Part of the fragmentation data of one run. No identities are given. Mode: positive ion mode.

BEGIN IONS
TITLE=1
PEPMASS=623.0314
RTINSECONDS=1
290.926 53
291.939 57
309.951 71
311.945 66
331.955 107
351.964 66
352.946 69
353.956 111
373.964 69
391.983 63
393.970 163
413.977 149
415.970 173
455.987 104
457.982 81
475.992 215
477.991 414
540.006 886
541.008 91
558.015 356
559.024 55
623.032 999
END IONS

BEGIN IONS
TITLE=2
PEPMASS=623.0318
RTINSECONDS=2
288.931 65
289.945 93
290.928 62
329.958 82
331.956 114
351.963 157
353.958 93
373.965 60
393.969 327
395.965 62
411.975 60
413.976 160
415.970 188
433.980 60
455.986 189
457.982 134
475.991 94
477.990 346
540.007 999
541.009 130
558.020 252
623.034 789
END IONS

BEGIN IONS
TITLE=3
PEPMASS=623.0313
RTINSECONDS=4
125.993 62
168.002 50
287.946 54
289.941 117
291.938 53
331.952 80
371.966 53
393.969 168
395.967 49
413.978 117
415.972 132
416.955 64
455.988 219
456.989 64
457.986 53
475.993 249
476.983 56
477.989 300
540.006 796
541.008 96
558.017 302
623.030 999
END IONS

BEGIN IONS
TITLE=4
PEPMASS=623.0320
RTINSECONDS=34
125.992 76
269.938 65
289.942 65
309.954 68
331.950 117
353.952 96
393.970 272
394.969 99
413.976 117
415.974 163
455.987 229
475.993 281
476.993 80
477.991 433
478.987 64
479.984 72
496.007 65
540.007 950
540.088 60
541.003 90
558.015 211
623.030 999
END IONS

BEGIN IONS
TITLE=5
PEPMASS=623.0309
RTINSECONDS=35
125.992 51
248.978 60
267.938 52
269.938 71
289.943 55
291.944 74
333.954 46
351.964 59
353.954 64
371.963 48
373.963 51
393.970 150
395.973 45
413.975 144
415.970 149
455.987 106
475.994 225
477.987 341
540.006 999
541.008 137
558.016 389
623.032 754
END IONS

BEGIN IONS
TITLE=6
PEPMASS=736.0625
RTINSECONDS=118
115.036 386
116.049 130
130.999 154
143.030 114
149.013 86
170.145 136
217.086 84
256.000 113
373.968 102
377.011 98
381.028 75
422.938 73
511.744 86
517.824 91
569.835 159
615.042 82
622.026 122
624.022 82
644.011 999
645.010 191
645.999 93
676.749 100
END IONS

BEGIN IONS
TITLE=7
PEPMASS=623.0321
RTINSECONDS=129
204.973 65
287.952 82
289.942 108
290.923 114
331.955 120
333.942 71
373.967 95
393.971 143
411.972 75
413.977 109
415.974 118
455.986 259
457.979 148
475.992 206
477.990 288
496.010 77
540.004 954
541.009 180
558.012 336
559.016 84
602.029 73
623.032 999
END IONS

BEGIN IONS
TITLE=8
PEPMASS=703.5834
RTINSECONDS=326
184.075 262
308.770 97
348.133 92
435.900 132
461.051 102
506.863 111
510.980 106
512.950 139
520.709 94
530.755 99
538.887 128
576.965 130
591.819 92
598.842 102
616.166 113
644.011 999
644.078 94
644.145 137
645.007 187
661.856 109
666.867 92
683.899 94
END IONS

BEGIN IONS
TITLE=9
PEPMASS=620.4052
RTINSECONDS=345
248.978 111
266.938 79
269.938 82
290.920 121
311.986 80
331.960 92
334.947 127
351.961 91
371.985 106
393.972 208
395.960 89
413.980 217
415.973 122
455.990 220
457.992 101
475.995 302
477.989 448
540.005 999
541.012 171
558.018 295
559.023 81
602.018 91
END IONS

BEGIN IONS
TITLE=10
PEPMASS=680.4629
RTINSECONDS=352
84.083 225
216.925 134
297.896 180
302.975 134
356.956 166
358.750 183
368.766 147
370.034 150
374.845 170
423.068 153
453.815 163
475.131 140
527.074 166
530.091 134
534.181 202
547.499 176
565.128 140
586.766 147
607.013 160
614.834 127
622.030 144
680.460 999
END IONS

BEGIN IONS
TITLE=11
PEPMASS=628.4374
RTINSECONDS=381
136.075 91
140.067 79
150.010 89
164.925 74
191.100 92
202.109 96
226.973 101
343.129 80
343.236 86
369.362 86
379.780 84
422.884 111
424.108 82
431.108 94
452.964 96
493.199 118
540.032 75
611.650 137
621.928 82
622.026 999
623.023 139
623.031 251
END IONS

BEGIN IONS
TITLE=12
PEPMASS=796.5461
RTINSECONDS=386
115.036 180
256.955 124
338.118 118
413.264 211
564.505 159
580.998 200
600.979 166
658.995 142
659.200 135
688.977 180
725.712 204
735.125 135
747.682 131
749.781 246
750.843 152
751.960 142
752.587 156
753.951 159
793.785 135
794.087 190
795.034 118
796.543 999
END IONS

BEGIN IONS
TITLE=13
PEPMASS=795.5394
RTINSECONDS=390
131.977 125
151.015 140
165.986 155
175.142 108
182.792 200
198.864 103
223.114 128
293.211 155
311.231 138
475.868 138
481.147 125
568.981 138
599.033 108
605.955 150
690.052 135
703.005 133
713.044 103
727.325 120
747.958 108
753.989 125
755.983 103
795.540 999
END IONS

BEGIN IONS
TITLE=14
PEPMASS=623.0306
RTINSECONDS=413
287.946 75
292.924 62
311.945 62
329.958 72
331.956 129
349.964 66
351.960 60
353.956 101
354.932 76
373.977 70
393.966 202
413.979 123
414.963 63
415.976 167
455.988 176
475.992 144
477.993 236
540.005 781
541.010 105
558.015 385
559.039 66
623.031 999
END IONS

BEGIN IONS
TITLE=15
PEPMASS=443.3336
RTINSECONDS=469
84.959 90
95.088 85
102.084 101
136.063 96
164.922 98
180.956 111
188.957 93
200.856 87
216.869 88
227.095 65
227.125 72
253.082 139
254.814 54
309.214 74
367.199 57
387.143 85
399.253 62
435.382 38
443.334 999
END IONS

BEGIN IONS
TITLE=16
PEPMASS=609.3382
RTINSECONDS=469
109.106 83
178.127 105
184.071 98
264.158 100
278.877 128
282.163 79
307.859 85
316.856 77
317.958 73
337.205 92
387.927 83
397.261 111
414.262 94
444.395 77
446.014 128
540.216 81
563.409 137
575.548 87
581.419 83
602.564 68
607.380 124
609.336 999
END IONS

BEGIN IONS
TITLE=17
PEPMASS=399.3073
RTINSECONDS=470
115.963 58
124.999 97
163.016 177
164.933 146
175.152 69
184.068 113
196.931 73
226.102 111
255.167 102
264.264 111
297.289 93
319.192 75
337.204 115
343.221 77
355.230 89
360.816 64
373.960 102
380.306 60
399.306 999
END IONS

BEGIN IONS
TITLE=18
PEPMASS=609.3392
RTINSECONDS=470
86.098 117
132.958 78
168.067 72
204.876 86
261.101 76
287.028 74
321.238 76
353.161 52
372.202 76
386.311 62
400.310 107
402.002 84
433.360 74
479.286 78
548.946 111
549.189 58
549.491 117
575.304 111
598.403 52
606.561 107
607.330 62
609.339 999
END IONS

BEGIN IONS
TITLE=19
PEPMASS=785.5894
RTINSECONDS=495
81.069 73
86.097 79
146.980 59
163.145 63
184.073 999
184.102 59
184.168 70
194.859 59
260.979 60
280.829 57
310.299 56
314.265 68
429.302 58
465.355 58
542.511 93
615.648 65
666.489 94
667.474 155
690.595 64
725.561 152
781.578 64
781.672 59
END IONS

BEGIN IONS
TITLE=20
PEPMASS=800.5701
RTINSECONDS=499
125.003 68
137.135 83
153.133 76
167.046 93
184.074 999
184.198 67
185.079 71
186.083 112
206.099 83
215.184 73
247.237 105
253.281 68
264.271 80
312.186 76
366.913 74
479.322 102
557.424 76
659.597 85
661.602 178
662.605 82
689.651 76
725.541 68
END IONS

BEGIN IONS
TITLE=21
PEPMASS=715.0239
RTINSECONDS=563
107.089 67
115.080 66
117.092 236
157.098 70
175.134 151
184.073 666
215.140 61
233.178 70
291.215 91
302.225 65
306.286 72
339.284 63
391.254 67
465.335 83
541.632 68
575.305 60
575.502 325
576.507 295
577.180 66
577.518 999
578.518 280
713.480 63
END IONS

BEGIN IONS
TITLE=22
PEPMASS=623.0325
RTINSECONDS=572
103.004 63
126.994 61
248.972 69
290.928 136
331.958 143
352.018 65
393.971 72
411.983 61
413.974 112
414.965 72
415.971 176
455.987 249
457.983 98
475.993 171
476.042 61
477.992 335
478.987 61
540.005 999
558.016 223
602.019 62
620.217 75
623.032 810
END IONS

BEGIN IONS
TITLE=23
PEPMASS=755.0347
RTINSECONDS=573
86.099 43
109.102 43
117.091 61
117.107 46
157.099 81
184.073 999
185.079 68
186.124 44
233.173 73
234.181 46
284.811 45
292.218 65
313.198 79
364.283 45
463.154 40
661.468 46
733.375 56
738.622 42
739.611 40
END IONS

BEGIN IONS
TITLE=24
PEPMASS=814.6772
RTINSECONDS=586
111.083 55
124.830 54
184.074 999
185.077 99
186.079 104
197.118 52
251.204 65
264.267 337
265.272 86
266.278 54
284.998 59
616.598 316
616.660 60
617.608 75
619.608 56
634.609 82
635.615 104
674.635 60
754.518 61
796.665 135
797.674 64
810.929 53
END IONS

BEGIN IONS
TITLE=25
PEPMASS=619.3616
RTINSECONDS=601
245.931 97
248.920 71
268.926 80
289.939 151
290.935 67
331.954 117
351.972 116
353.956 75
393.968 226
413.975 84
414.968 65
415.974 126
416.978 82
455.991 102
457.981 125
475.991 127
477.990 180
540.006 999
541.002 111
558.014 404
617.393 78
619.363 124
END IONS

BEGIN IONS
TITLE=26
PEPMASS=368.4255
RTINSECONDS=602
93.072 157
124.999 95
145.046 114
161.136 162
165.081 127
166.981 76
175.063 138
179.030 103
183.182 173
184.073 130
184.889 100
237.089 119
256.312 106
263.135 179
264.262 125
266.999 106
324.328 339
324.360 135
325.324 141
368.424 999
END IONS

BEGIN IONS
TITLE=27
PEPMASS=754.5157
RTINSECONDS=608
87.043 278
117.091 271
145.080 163
160.115 174
175.133 472
184.074 999
200.122 280
203.124 301
229.141 149
233.173 179
248.116 149
261.169 136
274.216 129
291.215 203
316.199 142
338.209 154
413.179 129
424.345 136
435.295 147
650.405 129
707.450 131
754.523 210
END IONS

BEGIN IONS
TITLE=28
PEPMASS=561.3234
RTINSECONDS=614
53.037 109
82.950 91
141.958 107
175.892 91
234.089 117
254.244 91
254.288 99
281.293 321
281.326 96
282.279 999
282.337 111
299.303 260
309.326 188
310.310 738
327.337 181
375.161 101
515.317 107
517.358 83
558.549 119
559.384 168
559.517 123
561.324 293
END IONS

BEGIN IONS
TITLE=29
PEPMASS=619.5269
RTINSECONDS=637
220.134 100
243.941 104
264.262 258
269.931 128
289.945 158
309.959 106
329.960 108
331.960 158
353.952 131
393.969 176
413.970 131
415.975 314
455.986 192
457.981 150
475.993 309
477.988 491
478.980 131
540.005 999
541.010 115
558.017 259
559.526 108
573.363 127
END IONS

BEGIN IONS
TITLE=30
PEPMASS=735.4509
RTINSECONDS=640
80.900 168
115.081 182
147.090 125
181.111 123
184.073 999
197.110 123
215.163 152
235.161 148
242.286 112
310.281 121
411.282 150
429.275 157
447.317 141
455.307 125
533.414 118
549.497 134
569.242 118
618.898 114
619.533 248
620.532 248
621.521 130
735.457 196
END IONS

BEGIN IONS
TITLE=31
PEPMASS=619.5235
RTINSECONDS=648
99.995 145
247.901 147
269.937 200
274.930 243
289.941 265
314.275 133
331.967 212
351.953 312
351.978 173
352.940 220
362.315 135
393.972 261
413.979 357
415.973 353
455.986 292
457.980 230
475.996 208
477.989 852
540.006 999
541.015 143
558.014 304
617.588 159
END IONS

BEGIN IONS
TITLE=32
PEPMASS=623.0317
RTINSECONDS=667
111.119 117
137.135 115
264.264 100
267.945 157
289.937 180
310.022 117
331.945 139
349.957 108
393.966 319
415.979 275
416.978 121
434.383 100
455.993 112
473.997 105
475.995 223
477.990 287
540.006 945
541.009 112
558.012 175
585.472 108
620.369 304
623.031 999
END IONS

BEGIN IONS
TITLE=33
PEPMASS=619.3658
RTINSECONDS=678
227.924 156
227.959 153
247.931 177
270.980 153
288.931 149
290.921 188
292.922 142
305.211 136
331.957 136
353.955 202
393.971 291
455.990 184
475.991 563
477.991 208
479.023 138
540.005 999
540.068 184
558.015 180
574.364 151
616.499 131
617.505 147
619.365 169
END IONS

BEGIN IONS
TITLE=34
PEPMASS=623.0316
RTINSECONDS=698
144.004 138
175.132 138
229.080 146
245.970 146
266.058 124
274.933 169
277.147 122
282.283 140
310.933 126
331.951 146
369.978 134
415.976 185
476.005 126
477.992 402
479.997 258
485.886 126
540.012 999
541.011 268
558.023 144
573.567 136
619.366 130
623.033 883
END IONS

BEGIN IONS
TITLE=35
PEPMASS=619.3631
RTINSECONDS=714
125.994 262
168.011 227
179.185 227
183.064 251
206.985 278
231.079 243
274.928 262
329.959 470
351.958 302
393.966 251
395.181 262
413.974 349
455.988 231
458.001 247
475.998 247
477.990 313
518.956 239
540.007 999
558.016 419
601.009 329
616.579 251
619.365 854
END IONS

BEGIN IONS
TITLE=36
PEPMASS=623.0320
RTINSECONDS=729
157.121 211
209.967 220
231.908 171
246.978 171
270.980 329
289.939 177
316.928 171
330.999 177
364.356 186
378.403 192
393.970 180
413.967 264
456.000 344
477.987 425
540.006 999
541.011 217
558.017 621
561.444 183
619.370 245
620.372 189
621.387 186
623.036 857
END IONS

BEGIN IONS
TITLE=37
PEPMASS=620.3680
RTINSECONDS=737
80.972 578
126.998 462
157.139 537
237.233 487
265.249 537
282.314 562
289.943 471
292.001 520
333.946 495
393.966 487
401.370 454
413.982 595
415.975 520
475.990 437
477.988 983
478.966 454
537.288 454
540.009 999
558.022 760
573.356 636
576.995 446
620.375 851
END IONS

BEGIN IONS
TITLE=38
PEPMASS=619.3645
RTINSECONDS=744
107.965 143
133.084 161
222.141 174
259.107 164
323.165 143
329.954 180
333.789 151
393.969 289
415.972 182
455.991 177
457.986 169
475.990 260
477.994 205
481.797 156
493.990 221
495.989 166
540.005 263
541.010 185
558.024 346
573.378 164
616.588 143
619.365 999
END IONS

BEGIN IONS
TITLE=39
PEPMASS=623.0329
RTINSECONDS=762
82.063 195
125.994 164
290.925 295
306.957 183
322.054 164
331.956 253
352.952 189
371.972 174
393.981 195
396.941 210
414.965 177
443.524 168
477.979 311
495.998 186
496.108 161
520.002 213
540.006 999
558.015 192
619.375 195
620.376 582
621.396 207
623.031 962
END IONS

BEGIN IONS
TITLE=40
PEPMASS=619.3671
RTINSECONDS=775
87.046 388
95.085 377
245.936 333
247.935 491
264.267 999
282.282 339
292.307 306
310.201 344
331.955 742
333.947 475
353.988 300
367.977 355
394.004 306
414.975 311
415.974 513
455.990 453
467.897 328
477.987 322
540.009 912
557.513 317
558.019 650
619.373 852
END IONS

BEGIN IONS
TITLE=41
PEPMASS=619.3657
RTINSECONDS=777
167.967 199
167.998 216
225.884 179
239.821 257
252.266 267
264.268 408
274.928 209
282.284 206
330.945 182
338.338 199
393.977 310
415.974 273
455.993 253
475.989 422
540.005 999
541.021 219
558.022 412
616.590 402
617.578 270
617.597 189
617.614 267
619.367 867
END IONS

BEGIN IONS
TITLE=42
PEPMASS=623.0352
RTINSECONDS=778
254.286 161
264.267 999
264.324 167
265.270 339
289.987 200
329.948 170
393.970 287
395.968 156
430.973 170
455.979 153
477.988 268
540.007 646
541.019 233
558.027 263
559.346 161
566.146 159
567.002 197
586.604 186
620.376 260
620.849 192
621.374 260
623.032 526
END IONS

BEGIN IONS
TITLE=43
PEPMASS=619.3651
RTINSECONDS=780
214.129 140
252.276 145
264.269 365
282.280 329
289.944 277
331.963 142
371.171 137
371.961 176
386.973 160
393.973 194
414.963 155
415.964 140
476.000 199
477.983 269
540.007 342
558.016 277
558.086 142
571.997 148
602.194 140
616.586 150
617.592 148
619.367 999
END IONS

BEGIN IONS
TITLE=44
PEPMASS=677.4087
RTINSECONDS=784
87.044 124
87.066 111
117.093 155
145.084 118
183.099 149
242.847 111
280.266 128
371.240 111
383.313 124
420.884 171
423.764 132
475.001 122
495.266 188
495.321 142
551.324 149
552.336 122
637.010 120
663.445 136
665.328 116
674.548 120
675.447 147
677.404 999
END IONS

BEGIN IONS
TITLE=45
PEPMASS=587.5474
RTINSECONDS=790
101.061 153
135.006 119
138.909 170
149.023 113
158.964 223
185.893 144
198.914 113
216.926 133
218.923 135
226.948 139
238.768 141
242.853 115
244.833 115
289.286 128
308.941 113
309.319 113
319.065 153
354.938 141
460.347 124
527.403 122
542.835 126
587.548 999
END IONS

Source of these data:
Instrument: maXis
Run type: blank
Data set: CF Strains ASM Media
Tags: Cystic Fibrosis, isolates, pathogen
Accession: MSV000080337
